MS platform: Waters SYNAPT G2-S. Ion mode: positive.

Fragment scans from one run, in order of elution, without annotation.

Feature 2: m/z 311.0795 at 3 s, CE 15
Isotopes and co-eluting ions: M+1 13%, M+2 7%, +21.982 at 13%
strong (>30%): 209.874 210.872
medium (5-30%): 155.068 156.075 164.193 190.846 194.870 210.864 211.874 216.840 228.882 250.848 250.899 251.897 251.903 265.856 268.967 291.318 294.835
weak (<5%): 119.083 135.896 178.113 210.880 245.896 250.127

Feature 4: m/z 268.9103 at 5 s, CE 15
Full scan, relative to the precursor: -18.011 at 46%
strong (>30%): 122.948 136.061 180.941 189.868 190.932 192.867 210.870 210.885 238.156
medium (5-30%): 135.004 151.892 153.067 154.183 160.914 171.859 181.910 182.916 186.105 186.836 188.912 190.882 209.871 210.840 214.933 227.879 229.898 232.877 234.136

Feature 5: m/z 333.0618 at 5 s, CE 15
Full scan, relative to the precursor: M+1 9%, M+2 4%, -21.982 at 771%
strong (>30%): 104.116 125.071 140.918 154.099 156.892 173.888 178.831 189.844 194.909 200.839 201.046 201.846 210.864 211.020 217.845 230.850 240.878 250.902 253.860 255.849 262.842 267.840 274.855 279.858 288.851 304.341 314.021 314.874

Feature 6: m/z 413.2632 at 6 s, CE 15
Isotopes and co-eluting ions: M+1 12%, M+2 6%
strong (>30%): 140.959 141.070 153.026 180.028 245.764 253.871 259.815 262.766 263.811 265.806 265.830 266.798 275.811 279.836 280.865 314.882 325.803 327.901 328.807 347.830 355.794 355.804 357.766 361.779 364.169 376.920 395.459 413.262

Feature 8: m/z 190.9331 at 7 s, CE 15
strong (>30%): 107.049 124.957 132.901 134.891
medium (5-30%): 104.957 122.971 134.940 135.044 151.910

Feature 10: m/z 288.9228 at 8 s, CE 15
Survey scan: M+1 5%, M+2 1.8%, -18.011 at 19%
strong (>30%): 103.876 129.880 134.062 164.071 175.908 186.973 194.870 198.975 206.900 209.876 210.865 211.877 225.866 229.877 230.892 233.828 233.835 234.826 272.900
medium (5-30%): 112.898 143.901 144.928 171.859 174.919 191.807 202.919 210.883 233.854

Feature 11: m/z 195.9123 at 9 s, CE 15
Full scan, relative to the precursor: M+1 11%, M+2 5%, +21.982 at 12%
strong (>30%): 108.051 118.920 122.950 124.963 131.943 136.049 138.955 149.044 152.062 156.965 158.022
medium (5-30%): 115.925

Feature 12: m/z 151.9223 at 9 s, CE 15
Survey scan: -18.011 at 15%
strong (>30%): 118.920

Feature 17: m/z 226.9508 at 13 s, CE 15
strong (>30%): 132.904 134.919 149.906 149.913 163.187 167.915 174.982 176.898 203.021
medium (5-30%): 133.872 133.908 134.126 138.963 143.857 147.906 149.901 154.070 156.892 167.870 168.927 180.897 190.925 194.903

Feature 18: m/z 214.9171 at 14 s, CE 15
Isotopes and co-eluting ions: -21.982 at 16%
strong (>30%): 128.060 132.901 133.899 149.906 150.907 158.927 172.852 200.061

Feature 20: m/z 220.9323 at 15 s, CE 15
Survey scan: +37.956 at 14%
strong (>30%): 120.953 128.965 133.910 134.897 150.915 151.921 156.889 165.071 195.823 196.919
medium (5-30%): 104.959 112.920 130.908 132.906 134.937 144.934 149.907 151.150 178.157 178.909 183.826

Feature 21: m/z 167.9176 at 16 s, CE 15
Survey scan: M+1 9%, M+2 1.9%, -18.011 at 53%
strong (>30%): 104.107 104.949 116.930 142.070 153.070 160.851 162.125

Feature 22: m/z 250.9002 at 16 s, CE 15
strong (>30%): 132.904 133.912 150.914 161.847 190.928 200.926
medium (5-30%): 108.134 113.908 118.920 134.912 134.917 142.916 149.908 149.929 151.866 158.894 169.937 184.944 185.923 188.859 193.232 196.855 199.763 205.857 215.927 231.960 232.910

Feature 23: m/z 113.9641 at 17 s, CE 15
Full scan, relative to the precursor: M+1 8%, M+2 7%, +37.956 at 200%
strong (>30%): 107.185

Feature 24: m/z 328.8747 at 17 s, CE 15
strong (>30%): 124.902 131.037 132.905 136.161 139.979 141.100 189.835 211.854 217.839 239.852 245.891 249.833 251.837 252.831 270.847 293.827
medium (5-30%): 118.938 139.889 187.832 195.841 196.852 208.832 227.881 231.824 233.841 238.885 256.846 265.849

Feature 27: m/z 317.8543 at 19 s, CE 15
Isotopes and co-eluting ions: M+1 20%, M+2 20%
strong (>30%): 116.931 124.874 126.998 136.878 144.923 154.085 173.877 184.888 208.883 210.850 211.867 216.856 229.886 230.894 232.828 232.864 233.838 235.095 236.849 236.865 238.895 262.816 262.860 271.862 277.850 301.242

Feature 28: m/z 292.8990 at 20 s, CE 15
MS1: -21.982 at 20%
strong (>30%): 134.945 158.963 174.879 184.881 195.230 203.090 207.875 208.884 209.877 210.886 216.863 216.893 236.829 246.937 248.988 255.882 276.902 281.052
medium (5-30%): 120.870 132.903 138.914 191.882 200.843 214.882 215.829 234.826 250.873 266.997

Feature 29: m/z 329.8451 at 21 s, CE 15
strong (>30%): 132.906 217.840 259.315 269.841 290.841
medium (5-30%): 141.899 148.060 158.924 186.081 207.841 212.842 214.860 218.076 232.822 249.820 249.830 252.842 258.882 259.839 267.840 267.847 270.830 270.848 276.832 286.881 305.868 311.834 314.795

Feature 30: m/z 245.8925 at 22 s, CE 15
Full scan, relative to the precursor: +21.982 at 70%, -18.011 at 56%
strong (>30%): 116.051 132.888 132.905 144.921 180.921 185.928 190.069 198.927 230.900
medium (5-30%): 112.088 114.967 129.906 149.910 160.090 169.867 175.002 182.937 208.942 209.875 231.864

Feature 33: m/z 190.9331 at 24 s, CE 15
strong (>30%): 132.905
medium (5-30%): 107.049 133.066 134.907 135.044 144.928 150.916 156.892 166.945 170.912 173.930

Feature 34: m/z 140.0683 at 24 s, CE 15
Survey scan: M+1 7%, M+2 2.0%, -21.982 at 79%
strong (>30%): 118.983

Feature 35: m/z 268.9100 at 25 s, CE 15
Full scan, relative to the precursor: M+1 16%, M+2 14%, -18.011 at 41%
strong (>30%): 115.056 129.878 130.062 136.064 140.962 156.892 164.924 176.910 181.906 188.912 192.882 192.949 198.934 204.835 204.908 206.897 208.022 208.901 212.867 212.884 214.078 224.911 229.897 230.889 232.887
medium (5-30%): 118.923 172.858 194.870

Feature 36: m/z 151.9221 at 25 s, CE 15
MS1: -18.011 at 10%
strong (>30%): 116.932 116.967 136.938 143.609

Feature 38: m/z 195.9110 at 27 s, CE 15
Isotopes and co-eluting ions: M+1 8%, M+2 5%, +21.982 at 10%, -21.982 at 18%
strong (>30%): 105.037 108.052 116.934 118.923 128.911 135.091 138.950 138.963 140.956 156.973 167.937
medium (5-30%): 120.957 124.896

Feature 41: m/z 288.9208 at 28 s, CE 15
strong (>30%): 131.083 175.885 194.870 209.873 210.878 212.869 229.979 250.102 282.901
medium (5-30%): 104.057 122.950 127.885 128.874 131.880 169.861 174.801 174.895 182.875 201.828 201.866 203.101 206.858 214.865 214.872 216.092 224.836 227.885 233.831

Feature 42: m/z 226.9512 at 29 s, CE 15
strong (>30%): 111.952 119.997 132.902 132.908 149.906 149.911 150.916 161.865 167.917 194.911 196.032 212.919
medium (5-30%): 128.913 133.101 133.904 149.901 150.909 151.917 153.911 156.069 156.884 160.052 161.921 167.922 169.917 190.936 204.898 210.940

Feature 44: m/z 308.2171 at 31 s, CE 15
strong (>30%): 209.873
medium (5-30%): 189.868 192.872 210.874 210.882 216.121 227.878 227.884 250.902
weak (<5%): 129.140 162.940 190.852 191.082 228.839 234.135 245.886 267.840 286.922

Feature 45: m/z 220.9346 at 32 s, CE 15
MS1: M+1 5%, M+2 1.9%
strong (>30%): 130.910 132.902 133.906 133.915 140.912 145.025 156.892 162.936 209.084
medium (5-30%): 133.900 140.884 149.927 162.911 163.057 205.016 209.163

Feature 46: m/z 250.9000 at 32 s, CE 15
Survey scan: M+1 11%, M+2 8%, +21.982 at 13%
strong (>30%): 111.000 132.905 133.911 148.928 149.908 150.906 150.916 168.928 172.881 193.913
medium (5-30%): 102.989 128.873 129.861 133.916 134.918 134.924 158.930 160.881 166.926 167.919 169.908 173.053 174.910 188.919 192.051 193.057

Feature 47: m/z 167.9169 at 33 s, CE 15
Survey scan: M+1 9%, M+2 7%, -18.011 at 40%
strong (>30%): 109.959 116.930 153.058 164.658
